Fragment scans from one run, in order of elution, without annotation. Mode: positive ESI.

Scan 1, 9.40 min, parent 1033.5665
413.264   100
643.291   50
414.268   28
644.294   14
415.274   7
645.293   5
414.312   5
621.303   4
410.469   4
413.340   4
414.213   2
319.099   2
391.282   2

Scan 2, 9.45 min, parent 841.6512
184.071   100
413.265   88
451.374   45
414.265   25
452.377   13
453.386   10
415.274   9
782.561   7
185.076   7
839.655   6
580.540   5
780.638   5
839.718   4
780.589   4
413.041   4
447.369   4
165.142   3
431.274   3
98.920   3
282.309   3
185.179   3
781.694   3
106.043   3
335.262   3
117.097   3
120.988   3
723.503   3
238.013   3

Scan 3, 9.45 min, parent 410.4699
410.470   100
301.135   26
184.072   23
189.013   20
132.101   18
124.998   17
171.005   15
264.265   10
149.019   8
109.102   8
265.266   8
214.248   6
183.178   5
184.207   5
408.362   5
158.188   5
158.152   5
367.240   5
173.104   5
290.142   5
215.255   4
186.212   4
153.099   4
108.092   4
302.140   4
391.193   4
138.131   4
152.107   4

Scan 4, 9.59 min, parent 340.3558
340.356   100
284.291   61
184.073   20
338.343   16
285.284   13
256.265   13
73.946   12
240.106   11
338.239   11
116.103   11
219.207   11
133.098   10
271.120   10
200.194   10
203.133   10
219.154   10
296.152   10
111.080   10
173.162   10
283.102   10
107.084   9
298.305   9
177.007   8
179.172   8
296.325   8
286.299   8
124.994   8
163.074   8

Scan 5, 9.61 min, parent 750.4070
184.071   100
709.379   64
710.383   28
711.379   27
185.074   12
712.388   11
413.262   8
410.469   6
441.299   6
385.270   6
125.134   5
186.078   5
748.629   4
606.549   4
694.513   4
747.512   4
387.271   4
364.250   4
709.497   3
709.604   3
509.587   3
641.302   3
389.367   3
746.636   3
750.402   3
387.334   3
418.420   3
146.983   3

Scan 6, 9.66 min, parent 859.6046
441.296   100
184.070   30
442.299   26
443.305   5
857.713   4
467.539   3
440.282   3
648.667   2

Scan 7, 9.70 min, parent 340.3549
340.354   100
184.070   16
270.309   14
338.338   13
124.999   10
284.290   8
147.115   8
281.145   7
113.090   7
142.027   7
89.081   7
294.138   7
123.114   7
124.084   6
282.309   6
137.056   6
227.097   6
264.267   6
285.179   6
121.100   6
284.347   6
297.232   5
293.266   5
228.221   5
298.313   5
243.085   5
241.090   5
95.083   5

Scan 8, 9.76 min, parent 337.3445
163.119   100
200.202   100
261.176   97
335.264   94
144.138   86
202.111   80
297.146   78
270.305   77
298.309   77
109.111   70
278.119   70
109.026   67
214.092   67
265.175   67
276.117   65
128.107   64
107.056   62
264.253   61
296.324   58
122.102   57
172.093   55
190.089   51
195.210   46
296.146   39
186.184   36

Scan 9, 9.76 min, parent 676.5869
258.275   100
149.022   94
286.308   43
536.501   40
167.032   31
674.659   30
127.144   27
259.279   27
537.508   23
313.268   22
293.168   18
184.070   17
538.512   17
673.525   16
441.289   16
267.322   15
166.094   15
421.353   13
150.026   13
257.089   13
367.320   13
311.261   12
183.097   12
422.439   12
340.354   11
674.508   11
197.109   11
325.269   11

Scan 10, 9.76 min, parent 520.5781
520.578   100
323.206   32
111.116   25
149.019   25
267.154   23
282.274   22
518.525   21
191.113   20
268.305   19
269.269   17
296.335   16
102.071   15
105.067   15
95.085   15
414.270   15
517.398   15
166.095   15
517.479   14
155.009   14
232.130   14
471.425   14
265.265   14
270.298   14
126.074   13
173.017   13
490.511   13
502.569   13
265.210   13

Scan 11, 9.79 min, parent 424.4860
424.484   100
109.101   15
264.267   11
142.126   11
170.153   10
144.071   10
206.899   10
233.216   9
307.261   9
268.302   9
140.079   9
390.698   9
114.056   9
168.172   9
333.310   9
98.094   8
184.072   8
188.167   8
112.111   8
147.120   8
252.270   8
196.200   8
182.076   7
308.336   7
228.262   7
272.256   7
210.119   7
164.139   7

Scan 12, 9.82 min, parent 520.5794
520.578   100
149.021   28
518.398   19
112.088   16
267.156   15
399.374   13
518.535   11
293.137   10
255.242   10
268.155   10
322.191   9
270.311   9
282.315   9
427.368   9
161.100   8
277.195   8
147.000   8
266.280   8
401.347   8
422.909   8
207.133   8
95.085   7
315.127   7
323.206   7
465.521   7
166.080   7
472.396   7
126.105   7

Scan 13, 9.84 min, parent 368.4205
368.421   100
116.106   14
324.326   13
284.291   11
112.112   11
98.093   10
121.062   10
207.144   10
106.065   10
144.137   9
124.996   9
260.132   8
266.299   8
189.113   8
121.097   8
305.295   8
173.983   8
283.158   8
366.413   8
97.096   8
366.379   8
149.128   7
252.272   7
132.086   7
282.312   7
228.182   7
245.128   7
321.244   7

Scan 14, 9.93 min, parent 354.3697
184.070   100
102.091   81
264.265   71
354.370   52
124.998   26
265.275   22
352.355   19
103.093   16
185.070   15
298.308   12
313.337   12
337.390   11
100.074   10
224.197   10
336.358   10
121.106   9
127.022   9
116.103   9
99.080   9
108.094   9
206.127   9
304.316   9
109.096   8
110.104   8
107.071   8
150.844   8
189.087   8
191.170   8

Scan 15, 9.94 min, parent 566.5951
425.396   100
264.265   46
254.282   41
282.313   34
286.307   34
270.275   32
488.426   32
508.542   32
564.611   32
154.129   31
300.282   30
421.327   28
133.068   28
173.135   28
139.083   27
405.334   27
468.519   26
426.396   26
125.094   26
113.054   25
169.045   25
150.025   24
216.059   24
258.276   24
299.140   24
367.251   24
395.387   24
506.566   24

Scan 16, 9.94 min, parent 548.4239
282.276   100
548.424   71
508.543   36
363.170   36
492.547   34
284.254   32
283.275   27
509.541   26
284.291   19
419.232   17
308.105   17
390.308   16
533.560   15
297.348   15
269.302   14
502.414   14
429.446   13
508.679   13
269.129   13
546.583   13
167.032   12
266.237   12
545.391   12
270.276   12
293.177   12
300.293   12
381.424   12
427.390   12

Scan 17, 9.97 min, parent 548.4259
282.275   100
508.543   48
548.426   37
509.544   25
284.255   23
149.020   20
283.280   18
363.171   18
492.542   16
256.266   14
490.378   14
364.175   13
282.315   12
231.116   11
545.149   11
438.428   10
497.762   10
545.449   10
532.491   10
535.781   10
262.243   9
504.360   9
313.270   9
338.340   9
421.409   9
377.258   9
254.139   8
267.155   8

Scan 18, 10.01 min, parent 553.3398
497.276   100
498.281   31
492.543   16
509.550   16
282.309   15
254.278   15
499.279   12
508.543   10
441.216   10
550.632   9
286.303   8
149.021   8
550.357   7
283.312   7
551.593   7
442.218   7
534.562   6
551.621   6
510.554   6
271.328   5
373.391   5
536.577   5
550.593   5
340.351   5
256.263   5
366.174   5
392.251   5
549.302   5

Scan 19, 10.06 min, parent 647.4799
264.266   100
647.484   29
265.268   19
282.276   18
645.507   15
123.116   12
252.266   11
167.029   11
645.599   9
644.541   9
644.553   8
219.124   8
163.152   8
645.470   8
113.128   7
391.258   7
261.217   7
124.091   7
581.903   7
507.430   7
109.078   7
364.350   7
335.228   6
225.234   6
302.281   6
644.390   6
149.021   6
322.346   6

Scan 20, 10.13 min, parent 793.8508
508.544   100
509.547   48
184.071   47
725.553   12
164.008   12
510.552   11
790.529   10
791.523   8
650.510   8
185.078   7
186.073   7
750.537   7
183.794   6
790.583   6
675.605   6
506.486   6
653.564   6
790.642   6
519.485   5
620.416   5
791.562   5
474.430   5
649.513   5
130.083   5
654.559   5
726.583   5
120.059   5
791.689   5

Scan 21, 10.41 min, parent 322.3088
322.311   100
320.165   19
183.111   12
193.183   11
109.078   11
140.112   10
110.058   10
214.110   10
303.136   10
238.115   10
245.089   10
166.124   9
166.043   9
176.080   9
109.101   9
251.129   8
266.161   8
236.103   8
157.086   8
282.140   7
299.038   5

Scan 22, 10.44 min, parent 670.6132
670.612   100
166.095   64
132.100   27
668.605   19
162.100   18
553.449   16
413.427   15
667.404   13
124.084   12
352.347   12
654.560   12
129.049   12
384.328   12
165.117   12
163.095   11
458.476   11
506.563   11
110.110   11
267.005   11
302.012   11
416.954   11
539.607   11
652.365   11
666.588   11
354.354   11
205.193   10
509.547   10
245.139   10

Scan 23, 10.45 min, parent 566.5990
564.608   100
286.306   90
564.477   87
284.289   86
464.511   53
520.576   52
282.279   51
563.464   51
282.315   39
254.286   35
226.244   32
503.448   28
505.440   27
151.141   27
293.294   25
305.307   25
466.521   24
283.276   23
548.505   23
166.119   23
564.358   23
450.504   23
252.268   22
150.022   22
389.370   22
265.279   21
297.293   21
300.298   21

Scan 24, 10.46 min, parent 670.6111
670.614   100
166.096   70
668.665   19
205.198   18
667.491   17
163.100   16
383.323   16
461.111   14
668.698   13
167.100   13
319.331   13
524.418   13
429.415   12
612.544   12
667.399   12
118.080   12
513.283   12
255.133   12
668.612   12
443.243   12
165.137   12
177.129   12
230.239   12
164.076   11
221.219   11
393.257   11
667.607   11
125.128   11

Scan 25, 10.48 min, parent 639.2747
279.111   100
508.545   84
509.545   43
335.174   32
271.202   27
510.559   22
264.266   19
132.101   17
280.115   16
509.587   16
130.062   13
223.051   13
253.168   13
639.282   13
163.076   13
213.158   12
131.071   12
193.036   11
334.978   11
114.126   11
384.342   11
637.512   11
147.113   10
313.242   10
189.164   10
286.308   10
268.298   10
445.442   10

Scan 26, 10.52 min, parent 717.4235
497.276   100
184.070   35
498.280   26
717.423   25
575.502   23
578.521   23
577.516   22
576.509   17
499.279   11
151.110   9
441.213   8
438.515   7
221.150   7
243.136   6
264.260   6
175.142   5
193.154   5
715.645   5
282.035   5
498.229   5
117.086   5
310.300   5
715.587   5
240.238   5
714.586   5
164.001   5
140.142   4
394.226   4

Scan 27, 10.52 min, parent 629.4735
629.471   100
124.085   32
123.089   19
264.263   13
627.639   12
213.014   11
509.583   10
373.229   10
366.280   9
122.094   8
317.214   8
424.357   8
386.164   8
166.083   8
95.054   8
192.177   8
363.220   8
121.102   8
626.455   8
473.373   8
296.146   7
221.132   7
314.309   7
371.211   7
150.101   7
282.274   7
301.338   7
336.256   7

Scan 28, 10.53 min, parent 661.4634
661.460   100
601.435   31
152.082   24
225.072   23
264.267   20
658.521   20
658.750   19
659.490   18
657.868   18
354.329   18
352.364   17
292.221   17
458.751   16
110.072   16
179.180   16
327.909   16
342.334   16
134.067   15
165.108   15
168.064   15
405.371   15
177.107   15
270.330   15
329.315   15
422.389   15
563.383   15
177.150   15
273.218   15

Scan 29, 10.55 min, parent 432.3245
120.079   100
120.106   18
135.103   17
191.176   17
182.965   15
264.272   15
151.145   14
388.108   14
121.083   13
103.052   12
133.102   12
137.153   12
279.151   12
387.317   12
136.114   12
175.152   12
319.170   12
402.155   12
96.088   12
109.098   12
118.084   11
412.394   11
430.440   11
107.079   11
179.110   11
312.303   10
344.124   10
365.101   10

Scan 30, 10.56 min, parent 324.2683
324.267   100
286.313   20
186.135   15
185.103   13
107.083   13
114.033   12
126.036   12
185.082   12
93.072   11
123.120   11
141.069   11
282.045   10
197.072   10
322.312   10
167.140   9
189.161   9
111.080   9
125.069   9
306.101   9
233.106   8
184.039   8
241.000   8
213.129   8
263.097   8
321.689   7
210.122   7
225.150   7
276.107   7

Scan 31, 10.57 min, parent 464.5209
464.518   100
121.098   21
280.956   19
107.088   18
126.133   15
462.463   14
242.286   14
124.085   13
450.471   13
109.103   12
255.146   12
298.310   12
182.085   12
135.117   11
200.158   11
286.296   11
437.473   11
171.133   11
173.125   11
258.296   11
462.427   11
164.884   11
254.245   11
97.103   10
198.214   10
302.234   10
397.427   10
462.509   10

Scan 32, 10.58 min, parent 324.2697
324.270   100
112.021   21
286.311   14
164.043   13
119.081   11
245.740   11
184.969   11
99.012   10
188.998   10
200.113   10
278.144   10
282.314   10
199.102   10
247.103   9
219.136   8
197.073   8
266.145   8
240.122   7
99.025   6
168.083   6
115.971   5
186.234   5
292.260   5

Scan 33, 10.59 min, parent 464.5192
464.519   100
462.418   26
406.375   17
297.295   16
121.063   16
135.118   15
420.356   15
139.145   15
158.960   15
417.300   15
134.999   14
307.151   14
227.260   14
415.357   14
462.526   14
264.203   13
335.182   13
418.328   13
115.070   13
308.325   13
333.283   12
416.407   12
424.372   12
445.431   12
242.243   12
292.230   12
416.217   12
136.108   12

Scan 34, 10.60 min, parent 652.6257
264.268   100
282.277   29
265.272   28
252.268   25
264.124   13
247.243   9
616.603   8
292.298   8
298.283   7
266.281   7
283.278   7
254.277   6
286.306   6
301.154   6
251.256   6
175.102   6
604.607   6
149.136   6
269.245   6
107.085   6
265.306   6
649.524   6
193.192   6
324.289   6
225.076   5
635.643   5
106.044   5
366.325   5

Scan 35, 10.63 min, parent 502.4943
502.491   100
325.126   17
500.519   17
123.116   16
113.060   14
409.228   13
258.270   13
208.202   13
410.278   13
433.837   13
147.106   12
280.255   12
95.085   12
109.101   12
91.058   12
105.063   12
166.098   12
458.420   12
499.472   12
441.189   11
286.305   11
279.142   11
499.379   11
193.193   11
401.228   11
486.434   11
118.085   10
121.102   10

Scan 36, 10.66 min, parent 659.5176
659.518   100
657.525   34
656.496   30
657.489   28
657.504   22
349.233   21
656.574   18
124.084   17
283.268   17
178.098   16
561.417   16
291.230   15
164.007   14
364.358   14
263.236   14
342.048   14
147.084   14
182.138   14
530.553   14
152.107   13
176.076   13
282.145   13
361.258   13
137.044   13
261.111   13
359.328   13
541.452   13
614.516   13

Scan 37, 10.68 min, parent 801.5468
801.546   100
184.070   25
741.521   8
363.246   8
185.085   8
461.282   7
194.128   6
191.093   6
675.603   6
355.285   5
395.348   5
661.616   5
741.667   5
194.090   5
279.088   5
462.287   5
470.894   5
720.495   5
740.468   5
377.239   5
571.514   5
193.146   5
343.296   5
123.006   4
292.028   4
555.198   4
286.310   4
337.263   4

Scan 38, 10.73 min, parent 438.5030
438.502   100
244.258   16
242.280   7
209.075   6
125.099   4
227.253   3
331.257   3
436.272   3
95.083   3
140.141   3
268.295   3
173.036   3
121.102   3
194.185   3
179.109   3
243.290   3
313.173   3
333.199   3
121.061   3
124.085   3
237.110   3
240.233   3
245.263   3
341.252   3
422.195   3
181.078   3
321.046   3
373.335   3

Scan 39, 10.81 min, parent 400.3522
400.351   100
124.084   19
258.188   18
243.168   15
360.195   14
398.155   14
136.126   14
216.141   14
157.142   14
130.049   13
149.135   13
95.085   13
156.130   13
172.124   13
139.109   13
119.087   12
207.170   12
271.141   12
319.262   12
361.301   12
385.355   12
184.074   11
104.993   11
146.999   11
284.259   11
105.069   10
129.010   10
221.230   10

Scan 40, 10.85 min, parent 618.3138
521.224   100
523.222   38
333.066   37
522.227   33
616.567   23
315.059   23
317.055   14
264.268   12
335.067   10
524.226   10
577.287   7
338.339   7
322.239   6
334.074   6
282.275   5
615.485   5
521.385   5
135.117   4
353.359   4
336.325   4
316.060   4
321.234   4
356.087   4
339.337   4
140.077   4
141.102   4
252.264   4
554.568   4

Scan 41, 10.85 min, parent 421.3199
421.317   100
211.088   16
106.064   13
134.988   12
184.075   12
169.074   12
270.322   11
331.228   11
188.075   11
357.369   11
205.113   10
229.118   10
119.085   10
141.124   10
275.871   9
298.307   9
134.093   9
148.981   9
207.128   9
224.085   8
287.161   8
419.353   8
388.278   8
317.182   8
381.170   8
149.022   8
419.270   8
107.070   7

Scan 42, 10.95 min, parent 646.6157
264.268   100
262.251   39
644.595   24
576.501   22
282.278   20
265.267   12
252.263   11
280.261   10
250.250   10
646.623   10
577.502   8
628.600   7
522.599   6
598.460   5
599.589   5
252.312   5
643.506   5
644.761   5
211.202   5
192.217   4
155.106   4
149.020   4
589.526   4
632.648   4
644.463   4
290.252   4
377.290   4
299.998   4

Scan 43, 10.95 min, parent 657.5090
657.505   100
118.085   29
264.272   25
655.558   21
139.114   20
252.263   19
417.255   19
282.273   18
138.049   17
249.261   17
339.286   16
265.267   15
340.298   15
601.538   15
655.612   15
619.474   15
283.259   14
291.238   14
301.291   14
402.325   14
643.555   14
243.203   14
250.254   14
275.247   14
292.301   14
383.245   14
609.492   14
321.199   14

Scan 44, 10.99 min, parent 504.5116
504.510   100
502.485   17
250.248   15
268.256   15
149.150   14
457.404   13
264.257   13
116.084   12
381.262   11
247.163   11
153.124   11
189.161   10
193.155   10
254.245   10
501.492   10
148.981   10
408.415   10
457.353   10
303.150   10
447.303   10
465.398   9
461.311   9
477.512   9
263.130   9
501.389   9
502.223   9
420.326   9
457.319   9

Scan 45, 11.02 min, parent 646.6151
264.266   100
262.251   36
265.266   21
646.621   15
644.601   15
280.260   14
252.265   12
610.594   12
282.275   11
266.265   9
628.613   9
283.281   8
368.403   6
245.238   6
644.341   6
132.988   6
263.253   6
301.242   6
263.281   6
232.243   6
632.636   6
262.324   6
149.092   6
274.212   6
349.189   6
281.282   5
325.327   5
576.518   5

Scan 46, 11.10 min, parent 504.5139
504.513   100
486.422   6
476.530   6
345.832   6
502.344   5
251.176   5
450.457   5
268.259   5
282.270   5
502.492   5
149.105   5
212.238   5
268.292   5
414.303   5
129.126   5
226.241   5
312.323   5
502.442   5
253.222   5
468.414   5
137.095   5
278.203   5
405.205   4
446.324   4
135.113   4
295.316   4
333.275   4
457.192   4

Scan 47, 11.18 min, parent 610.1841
355.068   100
239.094   37
356.068   34
299.058   33
357.066   31
221.078   30
149.046   20
281.048   19
240.269   17
242.094   16
282.311   16
355.124   14
415.036   14
241.090   13
374.087   12
400.985   12
401.988   12
266.994   11
489.055   11
222.083   11
285.007   11
358.064   10
419.995   10
576.297   10
282.072   10
403.972   9
606.651   9
300.062   9

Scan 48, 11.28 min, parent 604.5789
604.577   100
560.490   19
601.574   17
561.504   16
284.286   16
177.161   16
373.227   16
602.585   15
286.313   15
482.538   14
562.549   14
118.089   13
271.971   13
199.127   12
544.473   12
296.318   12
601.522   12
171.117   11
365.247   11
558.553   11
338.335   11
494.226   11
117.086   10
263.120   10
467.531   10
163.155   10
167.138   10
602.646   10

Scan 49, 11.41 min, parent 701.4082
184.072   100
701.406   47
560.496   11
186.071   11
185.076   10
166.097   9
225.261   8
441.318   8
699.609   8
420.341   7
87.042   7
297.277   7
606.559   7
529.533   6
699.567   6
162.998   6
561.529   6
125.067   6
279.268   6
466.542   6
191.171   5
247.087   5
388.171   5
425.342   5
167.074   5
585.510   5
663.449   5
481.209   5

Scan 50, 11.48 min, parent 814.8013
152.103   100
150.124   79
151.145   79
154.121   68
151.110   52
184.097   51
148.107   48
152.140   46
616.697   40
282.323   33
264.309   33
149.128   30
685.540   27
153.132   26
635.707   26
149.105   24
150.151   24
796.792   22
370.428   19
634.706   18
155.138   18
686.531   17
617.710   17
149.162   16
60.989   15
798.801   14
149.042   13
153.161   13

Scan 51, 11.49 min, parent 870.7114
207.153   100
209.137   40
208.140   26
210.142   19
150.088   16
204.138   10
209.178   8
166.120   7
124.106   6
202.110   6
396.854   6
208.194   5
407.270   5
195.143   5
208.214   5
209.037   5
867.816   5
165.135   5
206.144   5
204.159   5
333.365   4
149.101   4
591.258   4
205.107   4
206.169   4
590.026   4
359.410   4
189.125   4

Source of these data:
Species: Homo sapiens
MS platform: maXis
Study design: Sputum from cystic fibrosis patients was cultured at different pH values (5 to 8.5) to see how pH changes the sputum metabolome. Each patient sample is compared across the pH series, with uncultured sputum and a control series (Con) also included.
Sample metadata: material: cystic fibrosis sputum; dose: pH 7; clinical group: cystic fibrosis; treatment: culture in medium at set pH
Dataset: WinCF pH Experiment Dec 2015
Repository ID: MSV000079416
